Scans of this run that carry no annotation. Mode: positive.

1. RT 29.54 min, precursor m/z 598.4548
msms = [(385.205,999),(598.448,281),(386.210,184),(339.196,130),(103.033,119),(367.199,52),(424.296,47),(320.109,46),(341.180,32)]

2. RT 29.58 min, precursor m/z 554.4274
msms = [(341.179,999),(342.183,159),(295.175,126),(554.425,122),(103.033,121),(551.346,105),(552.366,98),(323.164,81),(539.405,59),(343.181,32)]

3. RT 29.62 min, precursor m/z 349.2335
msms = [(349.232,999),(313.270,53),(316.233,27),(330.238,27),(108.043,26),(295.213,25),(332.102,24),(332.317,23),(299.237,22),(109.083,21),(303.245,21),(332.227,21),(312.239,19),(314.304,19),(333.176,19),(130.064,18),(329.153,18),(249.147,17)]

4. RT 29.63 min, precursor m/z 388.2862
msms = [(108.042,999),(388.285,884),(126.054,94),(109.044,83),(251.046,53),(370.272,49)]

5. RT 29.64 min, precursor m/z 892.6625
msms = [(877.566,999),(331.316,843),(878.636,812),(362.683,749),(251.045,687),(504.428,656),(505.446,656),(503.336,640),(565.307,624),(876.604,593),(509.267,562),(537.482,562),(320.120,546),(334.193,546),(570.292,546),(326.273,531),(354.243,531),(610.377,515)]

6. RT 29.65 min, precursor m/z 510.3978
msms = [(297.154,999),(103.039,249),(494.497,193),(279.136,179),(457.372,175),(327.190,112),(298.157,106),(508.451,89),(508.358,78),(458.361,67),(339.259,65),(299.174,57),(400.285,50),(337.248,49),(355.259,46),(475.350,43),(321.268,40),(298.274,38)]

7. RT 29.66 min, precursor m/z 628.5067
msms = [(415.255,999),(628.502,370),(626.571,277),(416.256,212),(355.210,131),(615.439,78),(283.258,73),(371.226,68),(269.247,62),(335.254,54),(417.256,51),(481.347,48),(300.281,47),(429.372,46),(327.207,40),(283.161,37),(524.250,35),(611.485,35)]

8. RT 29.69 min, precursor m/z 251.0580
msms = [(95.045,999),(153.063,511),(152.060,222),(233.041,139),(109.040,136),(176.027,136),(98.987,130),(127.044,124),(96.045,106),(101.007,106),(175.020,92),(92.017,89),(154.073,77),(179.068,77)]

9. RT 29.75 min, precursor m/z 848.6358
msms = [(848.634,999),(832.616,746),(833.604,294),(831.577,159),(329.291,144),(310.195,127),(373.189,120),(519.336,105),(520.340,102),(309.200,94),(299.207,86),(354.223,85),(460.301,81),(330.306,77),(797.498,76),(471.820,72),(448.268,71),(325.262,69)]

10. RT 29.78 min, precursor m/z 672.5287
msms = [(459.278,999),(672.523,773),(460.285,225),(655.515,82),(283.255,57),(284.299,51),(461.287,51),(656.498,46),(670.549,45),(371.229,43),(415.256,36),(133.087,35)]

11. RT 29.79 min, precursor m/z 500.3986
msms = [(291.231,999),(292.234,205),(110.058,156),(349.272,93),(483.368,74),(305.243,66),(261.218,49),(105.066,38),(306.248,36),(111.060,34),(301.258,32),(281.172,31),(293.241,30)]

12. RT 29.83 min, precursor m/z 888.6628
msms = [(501.348,999),(549.571,823),(115.073,409),(502.459,352),(333.241,300),(502.348,290),(695.576,281),(323.052,238),(283.270,233),(111.060,219),(314.180,219),(119.086,214),(298.117,209),(121.097,200),(158.126,200),(467.275,185),(550.545,185),(109.097,176)]

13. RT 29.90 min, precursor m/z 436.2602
msms = [(251.042,999),(391.197,226),(252.045,179),(95.046,132),(292.076,112),(393.299,111),(436.266,106),(434.355,90),(434.267,84),(269.242,72),(392.219,63),(365.312,61),(107.080,53),(366.321,51),(277.178,50),(304.241,50),(109.087,49),(373.210,49)]

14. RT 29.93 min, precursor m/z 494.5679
msms = [(494.564,999),(283.173,135),(102.123,49),(101.067,35),(270.311,34),(102.065,32),(106.080,32),(284.168,14),(492.421,12),(441.345,8),(271.315,8),(325.278,8),(298.345,6),(133.084,6),(492.040,6),(461.340,6),(107.085,5),(268.317,5)]

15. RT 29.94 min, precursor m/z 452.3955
msms = [(413.183,999),(273.024,183),(414.196,113),(301.278,60),(435.399,45),(359.313,34)]

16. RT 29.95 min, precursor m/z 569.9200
msms = [(567.614,999),(371.227,816),(566.613,354),(567.401,287),(553.443,273),(269.234,160),(316.291,139),(105.070,132),(327.209,131),(108.034,127),(522.468,127),(554.444,124),(299.362,119),(357.214,118),(463.332,118),(533.471,109),(351.246,108),(551.451,104)]

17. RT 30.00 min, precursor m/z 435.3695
msms = [(251.047,999),(433.289,641),(252.051,333),(95.042,289),(105.063,264),(391.223,217),(393.311,204),(403.326,198),(389.248,189),(295.221,179),(394.293,179),(419.333,179),(133.089,157),(269.245,157),(293.076,151),(292.059,148),(333.286,145),(415.340,145)]

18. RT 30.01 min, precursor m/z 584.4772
msms = [(371.228,999),(372.230,242),(584.473,182),(567.450,82),(101.056,66),(327.203,63),(582.342,63),(297.224,42),(568.450,36)]

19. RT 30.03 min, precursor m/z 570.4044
msms = [(387.325,999),(415.317,546),(388.319,516),(567.632,516),(371.229,491),(416.323,453),(534.364,419),(269.244,400),(369.308,291),(372.226,285),(568.471,254),(433.334,245),(568.591,231),(107.072,229),(553.431,229),(287.268,218),(405.331,217),(555.411,215)]

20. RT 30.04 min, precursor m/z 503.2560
msms = [(291.229,999),(501.399,459),(292.237,372),(439.317,256),(105.060,213),(483.366,153),(305.244,131),(350.287,125),(440.325,118),(106.068,114),(484.351,95),(101.070,94),(486.366,88),(410.339,87),(300.165,86),(500.492,80),(379.205,78),(331.240,73)]

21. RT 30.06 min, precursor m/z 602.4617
msms = [(311.185,999),(305.244,900),(585.438,791),(602.456,614),(441.325,601),(312.185,469),(451.342,460),(586.434,381),(345.268,309),(293.184,249),(335.259,244),(291.226,227),(306.254,220),(101.059,185),(349.265,163),(393.294,155),(274.245,154),(415.253,154)]

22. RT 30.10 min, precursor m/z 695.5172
msms = [(283.274,999),(693.456,973),(291.221,922),(309.266,915),(307.265,838),(407.306,838),(369.374,809),(349.255,794),(553.473,735),(692.487,575),(465.338,560),(411.318,505),(295.235,472),(117.085,388),(311.136,362),(311.333,344),(425.323,344),(351.276,333)]

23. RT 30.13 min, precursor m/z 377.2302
msms = [(156.140,999),(375.292,245),(157.146,125),(272.213,117),(95.078,111),(266.253,92),(341.294,92),(375.051,75),(335.177,73),(305.217,67),(367.263,67),(111.071,66),(300.217,64),(96.037,61),(340.327,61),(357.269,61),(135.111,59),(337.156,59)]

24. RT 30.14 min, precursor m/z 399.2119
msms = [(399.208,999),(295.224,90),(277.223,39),(365.302,37),(397.325,26),(95.076,16),(275.207,16),(300.143,16),(397.436,14),(98.092,12),(339.308,11),(98.979,11),(107.096,11),(296.229,11),(333.249,10),(366.427,10),(311.286,10),(293.305,10)]

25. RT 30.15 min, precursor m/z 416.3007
msms = [(125.092,999),(295.229,497),(365.301,494),(115.073,404),(277.210,303),(105.070,205),(107.083,171),(97.079,154),(347.296,121),(366.292,100),(143.105,96),(285.192,93),(357.297,92),(399.286,92),(126.092,87),(267.183,87),(95.077,78),(414.332,74)]

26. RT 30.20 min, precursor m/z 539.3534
msms = [(539.352,999),(327.200,549),(536.565,161),(522.502,121),(537.534,95),(328.199,82),(523.480,74),(355.063,47),(493.425,42),(283.172,35),(505.427,25),(536.294,25),(298.343,23),(326.984,22),(521.438,22),(435.345,21),(497.144,21),(285.017,21)]

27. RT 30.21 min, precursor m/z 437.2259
msms = [(269.247,999),(251.045,580),(421.317,369),(270.244,215),(400.320,207),(420.326,180),(435.244,158),(399.302,136),(398.201,111),(133.109,109),(403.315,107),(384.284,105),(381.392,101),(307.243,89),(96.043,87),(420.176,87),(401.343,85),(131.073,83)]

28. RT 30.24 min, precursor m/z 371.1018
msms = [(369.428,999),(324.319,405),(369.302,403),(106.082,354),(355.065,302),(368.420,223),(352.353,187),(311.304,177),(354.324,150),(335.277,135),(283.257,132),(299.262,120),(356.257,98),(267.004,96),(284.998,89),(339.294,84),(95.076,76),(121.068,76)]

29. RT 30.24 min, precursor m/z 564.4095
msms = [(283.262,999),(564.404,672),(101.052,368),(562.494,239),(284.274,208),(307.257,163),(262.250,140),(296.330,139),(298.354,133),(102.056,123),(519.487,123),(547.345,112),(458.321,107),(441.274,105),(309.196,104),(429.328,104),(561.499,99),(517.434,97)]

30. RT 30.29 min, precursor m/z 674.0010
msms = [(655.495,999),(459.269,618),(656.491,549),(407.312,516),(329.302,418),(349.272,367),(117.089,357),(291.229,257),(535.466,253),(285.270,252),(657.506,199),(523.393,169),(309.255,164),(671.554,156),(327.204,144),(380.335,137),(611.450,135),(465.333,130)]

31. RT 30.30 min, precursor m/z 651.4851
msms = [(283.263,999),(509.456,972),(649.426,425),(510.467,252),(284.260,213),(648.485,195),(291.223,141),(309.279,134),(407.312,115),(307.271,105),(349.244,83),(91.048,79),(451.259,78),(440.328,77),(311.297,75),(523.391,70),(312.203,68),(117.094,63)]

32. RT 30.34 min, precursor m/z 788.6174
msms = [(603.534,999),(771.574,452),(407.303,245),(339.294,224),(604.527,204),(775.538,202),(772.574,197),(525.347,165),(463.378,151),(774.561,150),(341.341,143),(369.352,136),(519.421,134),(307.241,131),(405.327,127),(423.352,127),(591.368,126),(117.090,121)]

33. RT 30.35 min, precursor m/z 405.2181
msms = [(251.046,999),(299.261,569),(281.247,285),(300.254,223),(107.085,203),(263.229,193),(391.330,186),(97.090,177),(279.225,138),(367.313,136),(129.003,124),(403.351,124),(259.201,117),(315.288,113),(354.288,110),(370.327,101),(131.088,99),(252.059,99)]

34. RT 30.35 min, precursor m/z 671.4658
msms = [(349.249,999),(655.484,989),(407.294,986),(117.085,907),(459.281,844),(669.588,680),(668.604,486),(365.245,453),(653.508,433),(465.332,356),(115.068,324),(656.497,304),(669.451,304),(273.147,297),(581.404,289),(598.428,284),(311.301,281),(657.485,274)]

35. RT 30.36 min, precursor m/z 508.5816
msms = [(508.579,999),(506.566,77),(506.446,42),(284.329,24),(102.120,19),(299.301,14),(106.081,11),(298.335,10),(199.764,10),(310.308,9),(491.340,8),(474.283,8),(505.448,8),(271.318,7),(301.264,7),(282.303,7),(357.308,7),(110.057,7)]

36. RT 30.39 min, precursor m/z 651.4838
msms = [(283.261,999),(509.450,864),(291.218,386),(510.451,336),(117.083,320),(284.263,225),(349.246,220),(309.268,202),(407.296,179),(649.453,171),(465.344,122),(635.512,104),(523.370,99),(397.274,86),(540.386,86),(308.264,84),(473.354,72),(648.622,72)]

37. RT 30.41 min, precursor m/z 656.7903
msms = [(459.275,999),(309.181,570),(313.291,520),(117.084,402),(654.567,396),(641.486,375),(642.495,345),(284.256,321),(353.222,284),(460.303,284),(636.627,257),(533.441,249),(95.081,244),(349.280,244),(485.280,236),(133.087,222),(369.354,222),(653.562,222)]

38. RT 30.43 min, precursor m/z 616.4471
msms = [(614.471,999),(505.331,712),(415.248,661),(357.073,645),(359.056,612),(358.063,433),(613.519,402),(416.249,305),(356.075,283),(343.315,281),(281.249,279),(455.335,239),(327.224,174),(614.175,172),(418.023,152),(287.000,146),(293.211,144),(109.093,141)]

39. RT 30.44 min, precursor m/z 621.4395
msms = [(309.276,999),(619.444,188),(621.442,183),(310.286,137),(505.325,129),(506.309,119),(302.106,75),(311.286,70),(283.258,56),(606.424,52),(455.334,47),(512.347,47),(91.044,46),(602.595,45),(397.244,45),(335.318,41),(618.435,41),(355.228,38)]

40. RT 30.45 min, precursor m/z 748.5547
msms = [(748.556,999),(746.557,268),(355.206,182),(731.533,177),(481.339,154),(539.392,147),(745.581,113),(547.327,102),(540.395,98),(597.425,82),(291.220,77),(399.219,75),(369.373,71),(482.359,60),(729.531,60),(298.275,59),(341.344,53),(305.246,53)]

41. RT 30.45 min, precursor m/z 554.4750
msms = [(287.258,999),(552.605,661),(551.616,548),(371.223,519),(291.225,467),(537.429,385),(355.072,330),(552.396,323),(299.069,309),(345.282,293),(107.079,272),(421.335,262),(373.095,234),(305.248,220),(349.269,219),(536.358,198),(313.187,189),(288.262,175)]

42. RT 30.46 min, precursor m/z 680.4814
msms = [(101.053,999),(309.270,836),(680.490,702),(663.428,591),(495.257,402),(310.283,376),(335.163,376),(678.487,367),(283.280,303),(607.370,303),(341.333,297),(308.245,274),(664.470,271),(407.313,268),(661.470,268),(273.170,265),(311.313,259),(440.212,256)]

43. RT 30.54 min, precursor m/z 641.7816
msms = [(283.262,999),(284.266,204),(311.296,157),(255.224,52),(285.278,34),(313.299,33),(639.526,31)]

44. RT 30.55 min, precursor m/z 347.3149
msms = [(109.027,999),(307.284,786),(328.257,669),(329.285,563),(295.297,533),(115.026,514),(303.284,495),(313.291,485),(92.053,466),(101.048,446),(327.184,446),(111.120,437),(132.082,417),(311.231,417),(312.231,408),(98.088,398),(331.195,398),(106.069,378)]

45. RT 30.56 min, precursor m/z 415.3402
msms = [(413.321,999),(295.225,646),(365.305,601),(277.220,542),(353.327,290),(379.316,192),(398.287,168),(293.208,150),(395.269,146),(397.298,131),(287.206,119),(347.294,119),(269.162,112),(317.319,105),(363.326,100),(396.453,100),(399.324,99),(281.189,97)]

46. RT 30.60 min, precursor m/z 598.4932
msms = [(301.274,999),(581.454,452),(447.349,342),(305.246,325),(585.448,255),(583.448,234),(389.324,229),(311.188,208),(385.231,199),(596.359,199),(399.264,197),(407.340,196),(309.268,192),(393.309,159),(279.179,158),(459.324,158),(582.454,149),(325.245,146)]

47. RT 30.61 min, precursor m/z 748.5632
msms = [(748.557,999),(481.348,251),(731.526,190),(746.563,179),(539.388,157),(355.210,93),(732.529,92),(335.254,83),(745.579,75),(331.260,68),(482.366,63),(399.225,53),(547.326,47),(337.197,46),(356.216,45),(269.162,36),(289.241,33),(301.260,33)]

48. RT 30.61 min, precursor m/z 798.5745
msms = [(283.258,999),(355.264,840),(798.563,673),(765.568,388),(782.508,305),(356.259,287),(781.535,271),(783.564,259),(747.547,236),(357.278,223),(297.268,210),(284.275,193),(766.575,137),(409.324,136),(298.281,130),(353.248,125),(728.525,113),(729.541,104)]

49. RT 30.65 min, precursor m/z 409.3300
msms = [(409.327,999),(391.340,214),(392.340,45),(133.085,10),(347.310,7),(285.283,7)]

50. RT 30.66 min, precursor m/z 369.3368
msms = [(281.250,999),(95.079,783),(299.251,738),(282.274,461),(109.096,444),(324.326,334),(351.320,253),(123.109,245),(263.312,224),(349.267,224),(96.080,200),(103.051,200),(350.314,200),(133.098,188),(353.308,188),(144.075,183),(310.236,163),(337.143,163)]

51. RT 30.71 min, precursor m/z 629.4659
msms = [(349.254,999),(117.087,811),(407.303,807),(415.256,486),(465.329,452),(611.498,388),(291.210,329),(612.480,258),(416.258,252),(627.466,252),(350.272,221),(295.219,216),(429.367,216),(483.345,202),(482.372,200),(408.303,197),(523.396,195),(614.436,193)]

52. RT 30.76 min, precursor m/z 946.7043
msms = [(117.091,999),(101.067,746),(456.253,703),(327.287,676),(336.166,676),(478.280,676),(123.042,619),(931.674,605),(385.294,591),(311.311,577),(318.093,577),(375.262,577),(473.062,577),(474.457,577),(490.508,577),(796.770,563),(291.214,549),(565.196,549)]

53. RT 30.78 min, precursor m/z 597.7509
msms = [(283.263,999),(313.317,329),(133.082,279),(284.267,257),(415.251,247),(283.169,219),(357.330,219),(309.198,213),(459.311,211),(595.470,201),(353.223,192),(397.249,177),(327.213,168),(594.617,152),(547.321,147),(385.239,142),(371.219,140),(117.082,130)]

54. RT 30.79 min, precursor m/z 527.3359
msms = [(327.193,999),(525.465,672),(524.558,226),(524.411,198),(255.219,181),(510.400,164),(509.391,156),(133.100,152),(481.449,116),(116.062,99),(103.070,98),(313.251,96),(513.285,93),(395.314,88),(508.471,88),(271.258,85),(311.198,85),(512.337,84)]

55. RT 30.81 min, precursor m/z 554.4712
msms = [(283.256,999),(301.276,672),(284.269,417),(311.297,415),(270.280,329),(403.344,307),(537.428,298),(287.253,259),(552.582,256),(552.476,244),(551.521,224),(538.444,219),(363.298,196),(111.115,171),(345.287,160),(539.423,156),(302.273,153),(133.082,151)]

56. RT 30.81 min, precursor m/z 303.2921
msms = [(284.309,999),(139.076,943),(287.212,832),(107.068,814),(287.134,684),(248.165,647),(301.266,629),(120.079,574),(110.022,500),(294.043,481),(268.141,425),(105.023,333),(151.915,315),(283.860,296),(286.110,296),(105.860,240),(173.846,204),(225.783,111)]

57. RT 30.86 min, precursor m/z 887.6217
msms = [(709.702,999),(314.249,672),(549.545,655),(474.307,630),(283.261,562),(418.284,512),(309.289,504),(177.110,470),(507.338,470),(101.059,462),(691.632,411),(873.615,403),(299.222,386),(376.300,386),(335.224,378),(316.700,369),(300.186,361),(441.300,361)]

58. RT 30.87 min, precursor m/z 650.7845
msms = [(283.259,999),(509.453,389),(309.268,228),(510.455,166),(291.224,136),(311.290,133),(284.256,118),(297.273,108),(339.320,87),(351.308,87),(648.489,83),(307.255,75),(133.081,67),(265.150,64),(607.514,62),(371.233,61),(407.285,61),(414.283,51)]

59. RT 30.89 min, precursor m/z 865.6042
msms = [(309.199,999),(313.289,984),(485.369,955),(483.459,896),(268.079,837),(364.314,808),(391.128,764),(127.081,749),(307.746,749),(414.274,720),(444.273,705),(293.231,661),(653.551,631),(362.229,617),(289.165,602),(393.315,602),(480.334,602),(615.536,602)]

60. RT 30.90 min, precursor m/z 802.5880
msms = [(283.261,999),(802.588,639),(284.262,360),(785.565,129),(786.574,79),(357.272,53),(787.596,49),(427.403,36),(355.261,34),(117.085,30)]

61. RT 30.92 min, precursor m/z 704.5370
msms = [(704.527,999),(311.184,410),(687.502,301),(437.323,270),(495.367,177),(702.546,146),(291.229,110),(355.208,103),(563.509,98),(331.256,92),(369.232,86),(688.513,85),(438.323,81),(553.407,74),(312.197,73),(349.279,60),(564.505,56),(496.377,55)]

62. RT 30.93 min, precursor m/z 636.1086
msms = [(309.276,999),(297.270,736),(283.263,557),(311.311,391),(377.311,384),(619.549,340),(634.433,324),(101.059,275),(369.358,275),(310.277,234),(117.086,228),(353.211,208),(370.365,190),(383.348,178),(95.080,173),(633.530,171),(634.571,151),(298.289,149)]

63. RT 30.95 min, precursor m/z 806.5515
msms = [(423.314,999),(103.035,745),(406.332,654),(357.334,616),(259.157,540),(424.333,502),(620.548,400),(617.392,383),(551.530,362),(323.269,319),(284.262,308),(314.734,297),(441.283,292),(97.095,275),(263.703,275),(279.196,270),(342.278,265),(322.120,259)]

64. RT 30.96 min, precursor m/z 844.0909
msms = [(283.258,999),(314.299,618),(313.297,598),(133.085,519),(829.604,500),(134.098,486),(299.268,473),(333.187,447),(115.069,421),(357.339,414),(287.686,381),(298.266,381),(783.249,375),(315.722,368),(273.702,355),(284.260,355),(365.292,355),(289.734,348)]

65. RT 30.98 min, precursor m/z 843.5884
msms = [(843.582,999),(341.770,313),(836.073,290),(295.680,280),(357.340,264),(835.572,264),(836.566,242),(297.270,221),(353.219,201),(117.091,200),(363.784,190),(829.504,185),(533.447,171),(364.286,166),(309.186,148),(283.268,139),(317.136,137),(431.345,134)]

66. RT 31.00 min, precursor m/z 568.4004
msms = [(566.618,999),(371.233,187),(133.084,125),(313.304,109),(565.596,96),(566.302,93),(265.159,83),(309.190,76),(353.214,70),(357.323,64),(397.236,62),(298.346,61),(117.089,46),(565.287,46),(459.285,45),(553.415,45),(547.335,35),(523.488,35)]

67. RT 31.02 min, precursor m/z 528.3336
msms = [(525.595,999),(327.195,983),(525.474,591),(526.450,416),(91.049,348),(133.100,248),(510.393,240),(524.612,184),(134.097,161),(401.329,148),(104.064,140),(283.255,129),(338.358,127),(105.067,119),(485.358,119),(102.074,111),(490.435,108),(375.295,105)]

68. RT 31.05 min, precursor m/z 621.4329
msms = [(297.279,999),(621.434,987),(311.283,673),(283.259,631),(619.478,596),(339.327,549),(353.216,485),(281.101,462),(383.351,458),(618.412,458),(269.240,438),(111.113,418),(371.227,363),(309.204,341),(459.294,331),(618.588,307),(407.292,267),(351.198,257)]

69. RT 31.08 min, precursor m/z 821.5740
msms = [(821.573,999),(813.557,444),(313.307,261),(133.079,236),(814.075,229),(357.345,200),(813.054,188),(295.695,165),(341.783,163),(117.087,143),(814.578,121),(342.264,118),(701.440,105),(363.792,104),(314.307,101),(815.553,99),(353.211,93),(385.803,86)]

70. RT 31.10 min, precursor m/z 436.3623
msms = [(255.229,999),(403.321,207),(256.235,185),(375.317,112),(385.310,109),(105.085,40),(404.325,38),(357.314,31),(391.309,31)]

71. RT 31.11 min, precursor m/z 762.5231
msms = [(103.034,999),(760.570,820),(762.520,767),(759.554,374),(577.516,331),(367.204,274),(395.360,274),(133.080,258),(117.087,254),(318.164,227),(284.263,199),(760.888,189),(291.217,185),(744.475,183),(285.710,168),(327.186,162),(314.321,160),(595.491,160)]

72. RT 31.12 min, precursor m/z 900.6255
msms = [(136.075,999),(275.136,580),(593.536,561),(133.074,504),(821.576,504),(556.473,495),(132.090,485),(378.326,485),(671.397,466),(115.081,457),(293.172,457),(499.548,438),(885.585,438),(514.476,400),(110.097,390),(887.060,390),(349.190,380),(373.268,380)]

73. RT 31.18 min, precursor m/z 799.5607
msms = [(799.561,999),(313.306,221),(791.046,207),(791.544,203),(792.048,202),(357.333,188),(792.540,111),(133.084,106),(341.771,97),(117.090,90),(353.217,83),(309.189,82),(385.801,82),(342.272,71),(401.365,64),(386.309,63),(295.688,59),(679.412,59)]

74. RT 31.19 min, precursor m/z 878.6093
msms = [(342.242,999),(109.087,884),(437.307,858),(397.352,781),(353.199,768),(119.076,717),(428.361,717),(872.622,692),(371.223,679),(419.293,628),(484.812,615),(790.531,615),(370.389,589),(399.302,589),(605.506,577),(287.693,563),(265.187,538),(427.373,538)]

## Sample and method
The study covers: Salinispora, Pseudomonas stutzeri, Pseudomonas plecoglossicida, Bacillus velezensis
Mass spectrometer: micrOTOF-Q II
Preparation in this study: Cultivation in A1 liquid medium, ethyl acetate extraction, LC-MS on micrOTOF-Q II.
Medium: A1 liquid medium
Material: culture extract
Extract: ethyl acetate
Dataset: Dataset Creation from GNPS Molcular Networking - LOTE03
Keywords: Marine, Bacteria
Repository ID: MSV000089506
